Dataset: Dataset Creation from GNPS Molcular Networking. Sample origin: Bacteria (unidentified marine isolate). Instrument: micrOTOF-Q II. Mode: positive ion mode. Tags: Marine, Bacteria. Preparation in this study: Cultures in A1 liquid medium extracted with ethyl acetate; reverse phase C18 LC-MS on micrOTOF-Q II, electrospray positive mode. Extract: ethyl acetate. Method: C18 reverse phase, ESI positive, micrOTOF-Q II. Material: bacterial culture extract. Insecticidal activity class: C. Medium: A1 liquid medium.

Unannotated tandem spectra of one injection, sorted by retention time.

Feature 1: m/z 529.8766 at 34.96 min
(104.9992 39),(130.1562 75),(131.0686 37),(256.8664 43),(264.0257 40),(264.1762 50),(283.1758 69),(284.1571 36),
(289.1485 34),(305.1634 39),(327.1874 55),(337.3199 49),(362.2991 38),(367.2995 36),(399.2627 41),(400.2343 36),
(415.2528 38),(421.2729 39),(423.3255 35),(448.3694 32),(469.3603 47),(473.3043 38),(482.2692 60),(484.4073 38),
(486.4067 41),(491.7136 36),(507.2536 40),(510.4010 48),(511.4173 50),(514.3769 40),(525.2747 40),(527.4024 100)

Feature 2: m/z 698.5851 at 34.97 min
(122.0665 13),(176.1436 14),(257.2473 13),(272.6949 14),(279.1715 15),(285.2849 27),(287.1718 13),(307.2692 13),
(310.2816 19),(311.3076 23),(315.2814 100),(329.3006 25),(331.3030 15),(339.3257 21),(340.3210 24),(348.2042 14),
(357.3151 15),(389.2757 14),(391.3233 19),(425.3267 21),(448.7844 15),(449.3716 17),(450.3900 18),(465.3397 14),
(503.3277 15),(529.2555 19),(612.1137 19),(619.4130 15),(619.5154 13),(661.4399 18),(681.5395 52),(682.5398 19),
(683.5330 29),(696.5012 28),(696.6431 40),(698.5765 94)

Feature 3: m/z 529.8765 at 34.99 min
(97.0981 35),(101.0761 37),(105.0268 36),(111.0406 41),(133.0808 38),(136.1158 42),(177.1185 31),(289.1673 59),
(297.3135 29),(298.3009 37),(310.1867 31),(327.1663 34),(333.2022 39),(341.3320 31),(342.3335 41),(377.2078 100),
(378.2212 41),(393.2468 45),(397.2480 40),(443.1966 35),(457.3198 54),(463.2716 34),(465.2642 44),(475.8831 31),
(485.8306 31),(504.2993 33),(514.3813 39),(525.2879 76),(527.4451 69)

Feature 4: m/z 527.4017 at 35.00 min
(85.0994 20),(101.0605 19),(103.0807 19),(109.0904 21),(117.0929 19),(132.0559 21),(266.1839 28),(272.3022 20),
(284.2105 23),(289.2306 21),(299.1759 20),(309.1927 50),(327.2052 77),(333.1882 53),(347.1750 19),(353.2104 57),
(375.1861 23),(377.2569 19),(385.3630 18),(396.3683 20),(403.3928 18),(435.1871 24),(459.2809 21),(463.4470 19),
(476.3511 20),(481.2566 45),(492.3242 24),(496.3455 20),(500.3569 19),(503.3072 33),(509.4125 41),(524.5158 28),
(524.6346 26),(525.4199 100)

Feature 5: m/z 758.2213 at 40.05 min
(167.0593 4),(265.0141 4),(281.0513 33),(282.0444 7),(283.0431 10),(285.0155 7),(299.0629 89),(300.0580 25),
(301.0560 14),(322.0699 8),(341.0162 9),(342.9915 11),(344.9805 19),(345.9675 6),(346.9636 5),(352.8935 4),
(355.0700 27),(356.0747 7),(357.0653 6),(359.0274 27),(360.0296 11),(361.0266 6),(369.1301 6),(382.0389 4),
(415.0371 13),(416.0262 4),(429.0887 42),(430.0893 24),(430.9225 4),(431.0908 8),(503.1062 74),(504.1071 44),
(505.1072 30),(506.1095 5),(519.1219 5),(758.2188 100)

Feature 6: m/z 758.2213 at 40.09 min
(266.9969 4),(281.0484 24),(282.0495 9),(283.0358 5),(285.0062 8),(286.0088 4),(295.0980 8),(299.0593 97),
(300.0606 26),(301.0560 10),(322.0802 7),(324.0681 4),(324.9825 5),(325.9939 4),(341.0142 4),(343.0027 7),
(343.9934 5),(344.9814 13),(345.9784 7),(352.9005 9),(355.0687 30),(356.0741 5),(359.0285 29),(360.0252 9),
(367.9813 7),(415.0394 10),(418.9849 5),(429.0868 55),(430.0924 19),(430.9082 5),(431.0909 14),(503.1049 91),
(504.1067 42),(505.1032 29),(506.0957 8),(758.2171 100)

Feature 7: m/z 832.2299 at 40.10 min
(281.0409 21),(282.0460 13),(285.0044 45),(288.0030 18),(296.1000 28),(297.1048 12),(299.0705 28),(300.0518 17),
(301.0499 22),(304.0124 15),(324.0562 18),(326.7261 16),(344.0005 13),(345.9468 13),(355.0664 100),(355.2148 16),
(356.0666 52),(357.0667 13),(400.0594 16),(415.0733 12),(417.1149 12),(429.0854 30),(430.0799 21),(430.9219 27),
(431.1270 15),(465.9117 22),(503.0963 35),(504.0967 13),(505.1003 25),(531.8887 13),(560.8721 18),(577.0947 14),
(578.1218 56),(579.3025 17),(816.2138 15),(818.2194 14)

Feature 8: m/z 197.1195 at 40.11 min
(92.0499 51),(93.0669 48),(94.0324 36),(95.0651 37),(97.0245 100),(103.0488 67),(107.0479 35),(108.0551 46),
(109.0623 56),(111.0390 39),(121.0664 39),(123.0728 23),(125.0507 45),(167.0704 46)

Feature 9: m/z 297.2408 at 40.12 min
(117.9607 82),(282.1086 100)

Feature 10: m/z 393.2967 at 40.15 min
(98.0930 81),(99.0976 3),(105.0694 3),(107.0777 3),(108.0855 2),(109.1006 6),(121.0658 4),(125.1183 3),
(150.1326 3),(151.1358 3),(152.1464 3),(260.2337 2),(322.2186 3),(350.2677 7),(351.2855 11),(364.2531 4),
(366.3044 5),(377.2659 5),(378.2741 15),(379.2870 100),(380.2885 26)

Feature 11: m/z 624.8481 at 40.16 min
(110.0612 14),(272.3127 25),(277.1785 13),(278.9294 18),(279.2022 17),(283.2282 10),(293.1004 13),(294.9964 21),
(295.0858 7),(315.1761 13),(317.8722 10),(339.2680 12),(347.6650 4),(352.9000 75),(354.8926 24),(379.2618 15),
(393.3149 17),(408.6772 22),(413.2711 32),(414.2529 19),(417.3938 15),(425.2843 6),(426.2133 13),(429.0843 15),
(430.9128 100),(441.0949 6),(447.1216 20),(472.2354 8),(486.9757 9),(487.8938 16),(489.0346 12),(510.9384 8),
(528.1494 11),(530.5208 11),(578.0363 12),(612.3666 11)

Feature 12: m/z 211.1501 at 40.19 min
(90.0375 9),(91.0533 18),(96.0749 9),(97.0126 8),(98.0037 7),(98.0590 59),(99.0472 7),(109.0770 11),
(114.0935 25),(115.0543 100),(115.9297 5),(116.0493 12),(121.0645 4),(122.0728 11),(128.0440 13),(138.0916 13),
(140.0514 17),(141.0508 2),(142.0544 10),(157.8542 3),(167.0679 11),(169.0821 14),(177.0288 6)

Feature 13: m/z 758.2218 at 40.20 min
(267.0019 7),(281.0497 38),(282.0469 9),(285.0230 6),(295.0999 8),(299.0599 100),(300.0610 25),(301.0527 12),
(322.0766 8),(326.9680 6),(341.0170 10),(342.9939 5),(343.9948 6),(344.9757 17),(346.9791 6),(352.8994 7),
(355.0652 33),(356.0721 11),(357.0723 4),(359.0253 32),(360.0274 7),(361.0221 5),(367.9835 6),(369.1156 7),
(373.0885 4),(415.0368 9),(418.9887 5),(429.0854 70),(430.0896 27),(431.0866 16),(503.1054 93),(504.1044 39),
(505.1044 35),(506.1056 9),(725.1640 4),(758.2169 90)

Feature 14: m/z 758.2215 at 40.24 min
(167.0564 4),(265.0184 4),(267.0022 4),(281.0512 33),(282.0473 10),(283.0388 10),(285.0088 10),(299.0620 87),
(300.0630 22),(301.0566 7),(313.1131 3),(322.0746 10),(343.0046 4),(344.9741 18),(352.8992 7),(355.0725 30),
(356.0686 12),(357.0616 3),(359.0304 33),(360.0316 6),(367.9887 4),(369.0027 4),(369.1249 5),(382.0471 4),
(415.0441 8),(416.0340 5),(429.0873 49),(430.0857 21),(430.9063 5),(431.0874 7),(445.1155 4),(503.1053 77),
(504.1100 57),(505.1066 28),(506.1016 4),(758.2175 100)

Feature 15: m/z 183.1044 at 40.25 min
(46.0437 12),(93.0524 9),(95.0832 43),(96.0373 45),(98.0134 41),(107.0401 68),(109.1007 100),(123.1130 38),
(136.1026 33),(169.0766 37)

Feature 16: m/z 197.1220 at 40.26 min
(89.0307 18),(91.0569 8),(91.9655 11),(94.0313 25),(96.9090 8),(97.0239 71),(98.0434 24),(99.0485 20),
(100.0754 27),(103.0470 30),(105.0881 29),(105.9424 13),(107.0478 89),(108.0558 29),(109.0640 100),(111.0445 69),
(115.0535 22),(121.0444 24),(123.0849 35),(124.1069 66),(127.0713 50),(128.0641 22),(133.0593 23),(136.0548 27),
(140.0397 50),(143.0541 27),(149.1175 24),(163.0673 29),(168.9591 8),(182.0883 21)

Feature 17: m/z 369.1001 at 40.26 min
(105.0608 78),(203.0525 51),(254.0048 100),(270.0326 53),(279.9989 43),(280.2548 86),(296.7502 35),(297.1031 20),
(303.1398 94),(309.2285 57),(325.9566 76),(326.1635 71),(327.1515 41),(329.2042 53),(331.9655 39),(333.2072 86),
(338.3118 18),(342.4032 65),(349.2603 71),(355.0746 98),(367.2402 41),(367.3723 88)

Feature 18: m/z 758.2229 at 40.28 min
(265.0117 4),(281.0528 36),(282.0522 10),(283.0392 10),(285.0114 13),(295.0983 7),(299.0597 81),(300.0602 28),
(301.0583 8),(303.0258 5),(322.0722 8),(324.9913 7),(326.9608 6),(341.0182 10),(342.9942 5),(344.9824 13),
(355.0712 27),(356.0744 8),(357.0668 6),(359.0261 33),(360.0267 9),(361.0202 4),(367.9872 4),(369.1215 5),
(400.9822 4),(415.0383 9),(429.0846 62),(430.0844 22),(431.0916 10),(478.9465 5),(503.1066 88),(504.1105 37),
(505.1056 27),(506.0965 10),(507.1015 4),(758.2173 100)

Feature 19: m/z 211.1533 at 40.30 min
(91.0563 28),(94.0555 2),(95.0799 8),(97.0499 6),(98.0541 58),(99.0628 6),(107.0759 13),(108.0679 14),
(109.0682 3),(110.0544 11),(112.0880 3),(113.0641 9),(114.0889 33),(115.0536 100),(116.0553 13),(120.0777 10),
(121.0758 10),(122.0804 22),(134.0549 11),(137.0824 14),(138.1203 8),(140.0472 13),(142.0640 8),(193.1174 3)

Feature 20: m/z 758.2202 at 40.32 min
(167.0555 5),(265.0173 4),(267.0045 7),(281.0513 29),(282.0533 10),(283.0405 7),(285.0171 7),(286.0000 3),
(295.1024 4),(299.0614 82),(300.0623 29),(301.0591 12),(322.0793 9),(326.9641 5),(327.9669 4),(341.0141 5),
(342.9971 5),(344.9744 14),(355.0693 23),(356.0677 11),(357.0725 6),(359.0267 28),(360.0207 6),(367.9950 7),
(369.1237 5),(415.0312 11),(416.0379 7),(417.0271 4),(429.0861 54),(430.0927 19),(431.0880 13),(503.1059 90),
(504.1074 49),(505.1107 28),(506.1081 12),(758.2196 100)

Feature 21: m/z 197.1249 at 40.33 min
(91.0471 23),(92.9074 7),(94.0409 23),(95.1062 12),(96.0731 53),(97.0299 57),(99.0378 14),(103.0547 70),
(106.0651 87),(107.0560 100),(110.0521 42),(110.8604 10),(113.9563 36),(115.0504 41),(124.1112 75),(126.9123 16),
(127.0665 41),(136.1165 45),(150.1189 32),(159.1047 9),(169.0570 39)

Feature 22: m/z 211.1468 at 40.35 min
(91.0529 12),(91.8676 4),(95.0428 5),(97.9954 3),(98.0564 57),(108.0790 10),(109.0760 6),(113.0336 5),
(114.0813 14),(114.9192 2),(115.0536 100),(116.0597 12),(117.0644 6),(125.0691 5),(126.0443 10),(128.1387 8),
(139.0604 5),(140.0420 22),(148.0763 5),(168.0630 8)

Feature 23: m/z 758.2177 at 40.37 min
(266.9990 4),(281.0514 31),(282.0502 15),(283.0425 7),(285.0032 13),(295.1071 11),(297.1020 5),(299.0618 86),
(300.0623 23),(301.0609 13),(322.0792 4),(323.0821 4),(326.9614 5),(344.9844 8),(345.9746 7),(355.0706 19),
(356.0692 10),(357.0684 5),(358.0538 3),(359.0291 21),(360.0279 9),(361.0294 5),(367.9882 8),(368.9836 3),
(369.1174 4),(370.1312 3),(415.0390 12),(429.0884 47),(430.0879 23),(431.0836 13),(503.1049 83),(504.1082 40),
(505.1059 24),(506.1075 8),(742.1843 4),(758.2194 100)

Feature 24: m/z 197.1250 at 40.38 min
(89.0326 38),(91.0505 81),(95.0827 40),(97.0294 100),(97.1179 22),(97.9718 33),(98.0556 70),(98.9983 26),
(99.0629 31),(105.0629 20),(107.0491 58),(107.0914 40),(108.0779 41),(109.0959 19),(110.0631 41),(110.1077 40),
(111.0370 43),(114.9389 14),(115.0488 23),(121.0677 63),(122.0148 23),(123.1114 30),(128.0929 29),(133.0956 66),
(167.0686 49)

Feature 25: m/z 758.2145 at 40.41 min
(267.0005 5),(281.0485 26),(282.0512 12),(283.0411 6),(285.0106 12),(295.1035 10),(299.0602 100),(300.0599 28),
(301.0549 15),(322.0795 7),(326.9653 6),(341.0165 8),(342.0171 4),(342.9951 6),(344.9768 17),(345.9762 4),
(355.0714 28),(356.0694 6),(357.0723 8),(359.0263 36),(360.0302 11),(361.0256 6),(367.9907 5),(371.1071 4),
(415.0478 7),(416.0380 6),(417.0389 4),(429.0869 68),(430.0894 21),(431.0858 14),(503.1048 94),(504.1074 51),
(505.1048 28),(506.0988 8),(741.2152 5),(758.2214 93)

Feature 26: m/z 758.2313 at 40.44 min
(267.0037 4),(281.0484 28),(282.0449 9),(283.0509 5),(285.0069 8),(295.1064 13),(296.0982 4),(299.0612 95),
(300.0680 25),(301.0589 17),(302.0578 6),(322.0662 9),(324.9720 4),(326.9700 8),(341.0226 9),(342.9995 8),
(344.0008 5),(344.9743 12),(355.0717 23),(356.0622 10),(359.0285 36),(360.0277 10),(361.0191 8),(362.0298 5),
(367.9876 7),(370.1120 5),(415.0350 8),(429.0872 49),(430.0870 26),(431.0852 11),(432.0814 7),(503.1033 100),
(504.1069 61),(505.1008 25),(506.1086 8),(741.1992 6)

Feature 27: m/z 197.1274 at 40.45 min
(91.0501 51),(93.0672 26),(95.0799 18),(97.0285 58),(98.0513 35),(99.0527 17),(99.9771 5),(100.0599 24),
(103.0477 25),(105.0667 43),(107.0439 100),(108.9164 3),(109.0868 13),(111.0440 19),(115.0437 57),(116.0141 10),
(116.0623 16),(121.0597 18),(122.0649 12),(123.1185 9),(124.1203 22),(125.0428 11),(127.0483 22),(133.1207 18),
(139.0348 19),(141.0894 20),(169.0734 17),(181.2298 11),(197.1244 36)

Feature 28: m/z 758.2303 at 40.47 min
(267.0003 5),(281.0508 38),(282.0514 11),(283.0349 10),(285.0187 7),(297.0945 5),(299.0600 91),(300.0616 31),
(301.0579 13),(322.0776 12),(341.0161 6),(343.0002 7),(344.9817 18),(345.9786 5),(346.9759 5),(355.0690 24),
(356.0701 13),(357.0667 5),(359.0267 32),(360.0340 8),(361.0274 11),(367.9948 5),(369.1206 6),(415.0344 7),
(416.0367 5),(418.9922 8),(429.0889 51),(430.0961 20),(431.0779 14),(446.1146 4),(503.1091 82),(504.1063 42),
(505.1063 20),(506.0978 11),(741.1815 4),(758.2205 100)

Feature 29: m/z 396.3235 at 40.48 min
(261.0298 8),(272.0559 14),(284.9337 44),(290.1085 7),(294.1967 25),(296.2404 49),(299.2737 36),(305.0751 43),
(308.7845 13),(312.9976 43),(318.0473 47),(321.7734 9),(330.8893 43),(348.9416 22),(357.0332 51),(357.2544 37),
(363.2846 36),(373.0338 47),(379.2733 26),(380.0859 6),(380.3179 41),(381.3652 13),(382.2884 29),(393.9984 8),
(394.1023 15),(394.3186 100),(394.4409 33)

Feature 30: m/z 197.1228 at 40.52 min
(91.0483 100),(95.0797 30),(97.0642 42),(97.9686 43),(98.0700 56),(99.0512 58),(100.0828 43),(103.0465 8),
(105.0654 50),(107.0456 77),(107.9342 27),(108.9194 17),(109.1008 34),(112.0130 22),(114.9672 35),(115.0558 33),
(116.0402 23),(121.0753 50),(126.1164 41),(129.0552 20),(135.0436 32),(142.1286 28),(154.0726 6)

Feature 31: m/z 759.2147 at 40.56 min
(167.0578 4),(265.0214 4),(281.0497 44),(282.0543 8),(285.0103 10),(295.1016 6),(299.0597 100),(300.0631 29),
(301.0565 19),(322.0851 4),(341.0079 8),(343.0138 5),(344.9772 17),(345.9718 5),(355.0692 26),(356.0795 9),
(357.0662 7),(359.0304 29),(360.0252 9),(361.0326 7),(367.9894 6),(369.1163 5),(370.1158 4),(371.1172 4),
(373.0785 6),(415.0324 5),(416.0359 4),(429.0886 56),(430.0870 32),(431.0873 21),(432.0927 5),(503.1055 97),
(504.1091 46),(505.1025 30),(506.1123 5),(759.2189 62)

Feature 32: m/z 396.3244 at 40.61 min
(109.0992 27),(119.0817 25),(153.1469 19),(262.0225 25),(263.0751 9),(307.1106 8),(311.2628 28),(324.2553 22),
(333.0561 18),(337.0554 26),(348.0990 28),(354.9886 29),(356.1687 22),(361.7952 12),(362.0094 22),(372.1475 22),
(373.1884 22),(374.0862 19),(374.9314 12),(378.3217 20),(394.2935 30),(396.3194 100)

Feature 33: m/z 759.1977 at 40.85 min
(265.0179 6),(281.0483 35),(282.0607 10),(283.0338 12),(285.0102 10),(295.1039 7),(299.0592 100),(300.0608 38),
(301.0550 20),(322.0690 6),(324.0686 4),(326.9757 7),(341.0170 4),(342.9937 10),(343.9950 6),(344.9733 20),
(346.9670 7),(355.0658 27),(356.0664 10),(357.0711 5),(359.0288 30),(360.0226 8),(367.9854 12),(415.0372 9),
(418.9925 4),(429.0868 51),(430.0948 19),(431.0850 15),(432.0836 5),(503.1025 95),(504.1069 43),(505.1016 43),
(506.1003 19),(507.1082 6),(520.1354 4),(521.1248 5)
